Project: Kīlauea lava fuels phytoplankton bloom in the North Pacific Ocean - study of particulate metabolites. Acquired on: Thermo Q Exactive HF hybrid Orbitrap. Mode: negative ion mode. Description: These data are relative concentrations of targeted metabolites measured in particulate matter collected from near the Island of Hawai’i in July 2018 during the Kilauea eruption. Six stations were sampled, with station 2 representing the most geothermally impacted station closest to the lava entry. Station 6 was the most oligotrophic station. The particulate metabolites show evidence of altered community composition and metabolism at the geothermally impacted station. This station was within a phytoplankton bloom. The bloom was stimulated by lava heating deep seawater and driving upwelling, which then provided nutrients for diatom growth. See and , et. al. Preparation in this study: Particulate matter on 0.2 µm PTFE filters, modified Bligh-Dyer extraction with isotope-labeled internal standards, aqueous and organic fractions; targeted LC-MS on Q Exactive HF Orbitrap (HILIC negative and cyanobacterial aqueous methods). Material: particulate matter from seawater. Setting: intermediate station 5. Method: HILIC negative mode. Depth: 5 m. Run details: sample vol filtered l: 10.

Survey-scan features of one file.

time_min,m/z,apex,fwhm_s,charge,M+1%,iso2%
5.09,438.8081,3.0e5,11,-,-,-
5.09,300.8706,2.9e5,9,-,-,-
5.09,227.7105,1.1e5,8,-,-,-
5.09,98.0236,9.5e4,15,-,-,-
5.10,378.8482,1.4e5,8,-,-,-
5.10,227.7153,1.4e5,58,-,-,-
5.10,211.2815,7.9e4,15,-,-,-
5.12,226.8300,1.4e5,8,-,-,-
5.13,60.9567,1.9e5,23,-,-,-
5.13,211.8824,1.4e5,8,-,-,-
5.13,445.6427,7.8e4,7,-,-,-
5.15,338.9100,8.2e4,21,-,-,-
5.16,428.8376,8.2e4,5,-,-,-
5.18,72.9919,1.2e5,21,-,-,-
5.18,60.9762,1.1e5,11,-,-,-
5.20,115.0390,1.2e5,11,-,-,-
5.20,156.9957,5.6e4,7,-,-,-
5.21,212.9373,6.2e4,8,-,-,-
5.23,273.0766,2.5e5,13,-,-,-
5.23,239.1130,6.0e4,7,-,-,-
5.24,132.8669,7.3e4,29,-,-,-
5.24,222.9698,6.3e4,11,-,-,-
5.26,61.0270,2.0e5,49,-,-,-
5.27,313.9315,1.6e5,16,-,-,-
5.27,63.9914,1.5e5,17,-,-,-
5.27,281.2489,7.6e4,33,-,-,-
5.29,214.0811,2.6e5,7,-,-,-
5.29,211.2815,7.3e4,11,-,-,-
5.29,105.9349,5.6e4,5,-,-,-
5.31,148.1123,7.8e4,20,-,-,-
5.32,235.1213,1.5e5,18,-,-,-
5.32,348.8701,9.0e4,22,-,-,-
5.32,167.0535,7.1e4,8,-,-,-
5.34,60.9792,1.1e5,15,-,-,-
5.34,227.7157,8.8e4,7,-,-,-
5.35,74.9926,2.9e5,47,-,-,-
5.35,61.0073,1.0e5,16,-,-,-
5.35,268.0714,9.3e4,20,-,-,-
5.35,193.0662,8.7e4,23,-,-,-
5.35,239.1067,6.6e4,7,-,-,-
